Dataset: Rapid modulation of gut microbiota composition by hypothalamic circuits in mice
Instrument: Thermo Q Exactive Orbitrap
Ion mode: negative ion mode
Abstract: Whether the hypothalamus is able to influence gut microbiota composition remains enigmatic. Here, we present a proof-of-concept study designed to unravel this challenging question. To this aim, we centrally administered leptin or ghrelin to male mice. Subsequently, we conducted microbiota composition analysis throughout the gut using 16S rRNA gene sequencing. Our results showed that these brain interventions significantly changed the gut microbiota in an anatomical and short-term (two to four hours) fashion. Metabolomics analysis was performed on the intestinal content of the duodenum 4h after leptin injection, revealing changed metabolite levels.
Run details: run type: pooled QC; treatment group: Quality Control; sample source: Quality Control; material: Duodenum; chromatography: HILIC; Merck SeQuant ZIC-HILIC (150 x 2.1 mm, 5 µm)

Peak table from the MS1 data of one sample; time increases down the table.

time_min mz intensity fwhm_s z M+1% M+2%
8.77 352.165 4.7e5 13 - - -
8.77 343.199 4.0e5 13 - - -
8.77 687.542 2.1e5 13 - - -
8.77 94.012 3.9e4 62 - - -
8.82 733.552 3.9e5 13 - - -
8.82 233.097 2.8e5 19 - - -
8.82 182.998 1.5e5 36 - - -
8.82 91.029 7.8e4 36 - - -
8.82 183.000 5.7e4 16 - - -
8.82 244.119 5.2e4 16 - - -
8.87 358.198 5.4e5 19 - - -
8.87 393.191 4.6e5 16 1 22 32
8.87 244.067 3.6e5 10 - - -
8.87 425.163 2.7e5 13 - - -
8.87 348.160 2.4e5 13 - - -
8.87 498.292 2.3e5 29 - - -
8.87 228.011 2.2e5 16 - - -
8.87 413.240 2.1e5 13 - - -
8.87 429.236 1.9e5 26 - - -
8.87 508.253 1.7e5 16 - - -
8.87 304.134 1.6e5 19 - - -
8.87 147.031 1.4e5 81 - - -
8.87 340.110 1.4e5 19 - - -
8.87 194.014 9.7e4 16 - - -
8.87 242.079 6.5e4 16 - - -
8.87 247.004 6.3e4 23 - - -
8.87 88.005 5.1e4 26 - - -
8.87 90.985 4.7e4 45 - - -
8.93 192.035 4.5e5 29 - - -
8.93 266.088 3.1e5 10 - - -
8.93 91.028 3.1e5 64 - - -
8.93 145.015 3.0e5 84 - - -
8.93 211.002 2.5e5 26 - - -
8.93 389.187 2.3e5 10 - - -
8.93 174.047 2.1e5 16 - - -
8.93 245.007 1.9e5 39 - - -
8.93 472.277 1.7e5 13 - - -
8.93 425.199 1.7e5 13 - - -
8.93 176.044 1.6e5 16 - - -
8.93 82.954 1.6e5 16 - - -
8.93 162.832 1.2e5 45 - - -
8.93 473.262 8.9e4 20 - - -
8.93 92.011 7.2e4 26 - - -
8.93 205.036 5.8e4 144 - - -
8.93 433.212 5.0e4 26 - - -
8.93 196.042 4.5e4 20 - - -
8.98 295.609 1.8e5 13 - - -
8.98 657.326 7.9e4 20 - - -
8.98 165.032 6.1e4 36 - - -
9.04 267.111 7.0e5 13 - - -
9.04 80.978 2.1e5 10 - - -
9.04 457.186 1.1e5 13 - - -
9.04 126.032 6.2e4 52 - - -
9.04 320.139 6.0e4 32 - - -
9.04 91.023 5.0e4 45 - - -
9.09 480.303 3.6e5 13 - - -
9.09 288.975 3.3e5 26 - - -
9.09 467.228 3.1e5 13 - - -
9.09 428.251 2.7e5 13 - - -
9.09 431.251 2.6e5 13 - - -
9.09 91.991 1.9e5 26 - - -
9.09 464.228 1.3e5 20 - - -
9.09 458.262 1.2e5 49 - - -
9.09 469.224 7.6e4 13 - - -
9.09 445.231 6.1e4 20 - - -
9.09 141.925 5.3e4 23 - - -
9.14 348.160 6.6e5 16 - - -
9.14 154.059 5.1e5 10 - - -
9.14 514.284 5.1e5 77 - - -
9.14 384.137 4.9e5 10 - - -
9.14 301.096 4.8e5 13 - - -
9.14 272.161 4.5e5 23 1 15 -
9.14 308.138 4.4e5 19 - - -
9.14 193.816 3.7e5 32 - - -
9.14 185.023 1.9e5 16 - - -
9.14 381.214 1.5e5 29 - - -
9.14 328.188 1.3e5 19 - - -
9.14 177.914 1.1e5 45 - - -
9.14 284.161 1.0e5 45 - - -
9.14 557.294 1.0e5 19 - - -
9.14 411.148 8.6e4 23 - - -
9.14 136.893 6.9e4 36 - - -
9.14 202.953 6.5e4 39 - - -
9.14 125.930 5.8e4 39 - - -
9.14 174.013 5.5e4 135 - - -
9.14 226.013 5.2e4 32 - - -
9.14 173.058 3.7e4 55 - - -
9.20 125.948 6.7e5 13 - - -
9.20 74.940 5.4e5 13 - - -
9.20 108.921 5.2e5 13 - - -
9.20 246.982 5.1e5 13 - - -
9.20 106.924 4.5e5 13 - - -
9.20 275.054 4.4e5 16 - - -
9.20 181.073 4.0e5 13 - - -
9.20 309.113 3.6e5 10 - - -
9.20 91.967 2.9e5 13 - - -
9.20 127.945 2.7e5 13 - - -
9.20 153.870 2.2e5 13 - - -
9.20 92.929 2.1e5 26 - - -
9.20 134.896 2.1e5 36 - - -
9.20 155.867 1.6e5 16 - - -
9.20 80.995 1.4e5 19 - - -
9.20 277.051 1.0e5 32 - - -
9.20 80.956 8.4e4 49 - - -
9.20 500.272 6.7e4 68 - - -
9.20 187.020 6.7e4 16 - - -
9.20 455.173 6.2e4 39 - - -
9.20 389.247 5.3e4 42 - - -
9.25 301.982 6.0e5 13 - - -
9.25 303.980 5.4e5 10 - - -
9.25 462.989 5.2e5 10 - - -
9.25 250.976 4.5e5 13 - - -
9.25 464.987 4.1e5 10 - - -
9.25 460.992 3.7e5 10 - - -
9.25 84.977 1.1e5 23 - - -
9.30 143.036 4.4e5 19 - - -
9.30 80.966 4.2e5 13 - - -
9.30 205.840 3.9e5 13 - - -
9.30 217.019 3.7e5 10 - - -
9.30 207.837 3.4e5 19 - - -
9.30 395.096 3.1e5 10 - - -
9.30 200.955 2.2e5 32 - - -
9.30 94.926 1.4e5 23 - - -
9.30 127.871 1.0e5 26 - - -
9.30 530.282 8.7e4 16 - - -
9.30 302.066 7.7e4 29 - - -
9.30 260.816 7.6e4 36 - - -
9.36 119.036 7.3e5 19 - - -
9.36 134.866 6.5e5 109 - - -
9.36 113.026 5.5e5 13 - - -
9.36 101.025 4.1e5 16 - - -
9.36 354.161 3.0e5 16 - - -
9.36 136.864 2.8e5 77 - - -
9.36 317.065 2.3e5 19 - - -
9.36 208.986 2.3e5 62 - - -
9.36 263.017 2.2e5 10 - - -
9.36 258.819 2.1e5 23 - - -
9.36 355.199 2.0e5 29 - - -
9.36 459.246 1.9e5 32 - - -
9.36 287.008 1.8e5 13 - - -
9.36 168.982 1.7e5 29 - - -
9.36 295.107 1.4e5 13 - - -
9.36 327.094 9.4e4 16 - - -
9.36 180.901 8.9e4 36 - - -
9.36 313.238 5.8e4 71 - - -
9.41 221.903 6.6e5 36 - - -
9.41 302.172 5.7e5 13 - - -
9.41 86.000 4.8e5 86 - - -
9.41 338.149 4.8e5 13 - - -
9.41 165.035 4.0e5 10 - - -
9.41 155.000 3.5e5 86 - - -
9.41 423.202 2.6e5 13 - - -
9.41 223.900 2.6e5 36 - - -
9.41 160.837 2.4e5 29 - - -
9.41 314.172 2.2e5 10 - - -
9.41 83.026 1.9e5 48 - - -
9.41 66.010 1.9e5 131 - - -
9.41 191.021 1.8e5 48 - - -
9.41 210.984 1.8e5 138 - - -
9.41 261.813 1.4e5 52 - - -
9.41 453.212 1.1e5 26 - - -
9.41 212.999 1.0e5 52 - - -
9.41 96.971 9.2e4 42 - - -
9.41 162.984 8.7e4 39 - - -
9.41 134.001 7.8e4 119 - - -
9.41 160.789 4.7e4 16 - - -
9.47 209.067 6.1e5 16 - - -
9.47 258.109 3.8e5 13 - - -
9.47 135.033 3.6e5 90 - - -
9.47 272.062 3.3e5 10 - - -
9.47 223.086 2.4e5 19 - - -
9.47 162.835 2.3e5 39 - - -
9.47 169.052 2.2e5 48 - - -
9.47 256.822 2.2e5 32 - - -
9.47 253.827 2.2e5 26 - - -
9.47 191.856 1.8e5 39 - - -
9.47 159.880 1.8e5 13 - - -
9.47 133.010 1.4e5 32 - - -
9.47 294.086 1.3e5 13 - - -
9.47 361.091 1.3e5 16 - - -
9.47 225.083 1.3e5 13 - - -
9.47 96.010 1.1e5 109 - - -
9.47 221.843 1.0e5 49 - - -
9.47 125.874 8.4e4 32 - - -
9.47 222.903 6.7e4 26 - - -
9.47 155.047 4.2e4 39 - - -
9.52 375.171 5.2e5 10 - - -
9.52 299.098 4.0e5 13 - - -
9.52 90.981 3.4e5 75 - - -
9.52 291.066 3.2e5 13 - - -
9.52 219.846 3.0e5 26 - - -
9.52 454.267 2.6e5 10 - - -
9.52 257.070 2.2e5 13 - - -
9.52 162.848 2.0e5 36 - - -
9.52 138.972 1.3e5 32 - - -
9.52 194.104 8.6e4 26 - - -
9.52 141.869 7.7e4 29 - - -
9.52 516.267 7.4e4 29 - - -
9.58 82.955 7.4e5 42 - - -
9.58 293.114 5.9e5 13 - - -
